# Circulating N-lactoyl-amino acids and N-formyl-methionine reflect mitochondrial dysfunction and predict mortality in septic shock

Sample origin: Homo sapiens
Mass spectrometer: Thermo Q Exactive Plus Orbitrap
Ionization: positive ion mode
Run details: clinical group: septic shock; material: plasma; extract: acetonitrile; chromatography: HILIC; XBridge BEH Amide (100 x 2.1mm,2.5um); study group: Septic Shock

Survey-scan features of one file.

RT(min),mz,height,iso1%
11.42,156.077,5.1e5,-
11.51,75.055,5.3e5,-
11.64,75.055,5.1e5,-
11.64,156.077,5.0e5,-
11.64,88.076,5.0e5,-
11.77,156.077,4.8e5,-
11.79,142.948,7.8e5,-
11.96,300.892,1.4e5,-
12.20,156.077,4.2e5,-
12.22,114.066,2.7e5,-
12.44,114.066,2.6e5,-
12.44,219.048,1.6e5,-
12.46,156.077,3.8e5,-
12.59,114.066,2.4e5,-
12.64,214.032,2.2e5,-
12.66,215.016,3.6e5,-
12.66,114.066,2.5e5,-
12.66,346.020,7.3e4,-
12.68,156.077,3.6e5,-
13.10,114.066,2.4e5,-
13.18,203.053,1.1e5,-
13.29,126.055,1.1e5,-
13.38,198.944,3.2e5,-
13.38,176.962,3.2e5,-
13.38,114.066,2.5e5,-
13.38,144.066,8.5e4,-
13.40,180.087,1.4e5,-
13.60,88.058,1.2e5,-
13.62,135.081,1.9e5,-
13.62,168.998,1.1e5,-
13.64,84.045,4.2e5,-
13.73,114.066,2.4e5,-
13.73,276.921,9.3e4,-
13.84,214.090,2.9e5,-
13.86,119.086,1.8e5,-
13.86,274.932,1.4e5,-
13.86,118.050,1.2e5,-
13.86,210.988,8.2e4,-
13.86,100.039,8.1e4,-
13.95,161.024,6.3e5,4
13.95,224.965,1.2e5,-
13.95,209.990,1.1e5,-
13.95,96.995,7.3e4,-
13.99,254.975,3.8e5,-
14.02,208.991,1.2e6,2
14.02,290.906,8.6e4,-
14.02,316.979,7.3e4,-
14.04,168.096,8.5e4,-
14.08,240.000,1.4e5,20
14.08,240.998,1.1e5,-
14.10,174.973,1.4e5,-
14.10,317.172,1.1e5,16
14.12,199.009,2.0e5,-
14.12,295.191,1.5e5,-
14.12,313.983,1.4e5,15
14.15,231.066,5.7e5,6
14.15,191.074,3.8e5,8
14.15,189.058,3.6e5,8
14.15,318.939,1.7e5,16
14.15,165.022,1.7e5,-
14.15,259.061,1.2e5,-
14.15,167.037,1.1e5,-
14.15,247.040,8.8e4,-
14.17,194.118,3.8e5,12
14.19,229.050,6.7e5,6
14.19,245.024,9.1e4,-
14.19,134.118,7.5e4,-
14.21,126.066,1.0e5,-
14.21,185.081,9.9e4,-
14.21,120.011,9.8e4,-
14.21,123.085,7.7e4,-
14.23,172.133,1.6e5,-
14.23,241.070,1.5e5,23
14.23,217.107,9.5e4,-
14.25,316.188,2.7e5,19
14.25,122.071,2.5e5,-
14.25,200.165,1.1e5,-
14.25,112.051,1.1e5,-
14.25,197.989,8.9e4,-
14.25,220.133,8.3e4,-
14.25,108.056,8.1e4,-
14.25,149.082,7.7e4,-
14.28,120.056,2.7e5,-
14.28,214.180,1.6e5,-
14.28,327.008,1.5e5,-
14.28,329.005,1.4e5,-
14.28,134.071,1.3e5,-
14.28,174.078,1.0e5,-
14.28,128.107,9.7e4,-
14.28,173.082,7.7e4,-
14.28,294.207,7.6e4,-
14.28,332.162,7.5e4,-
14.30,228.196,3.0e5,15
14.30,432.238,1.1e5,26
14.30,399.251,7.2e4,-
14.32,149.024,4.7e5,9
14.32,279.159,2.3e5,20
14.32,415.212,1.2e5,24
14.32,288.254,1.1e5,-
14.34,313.144,4.7e5,19
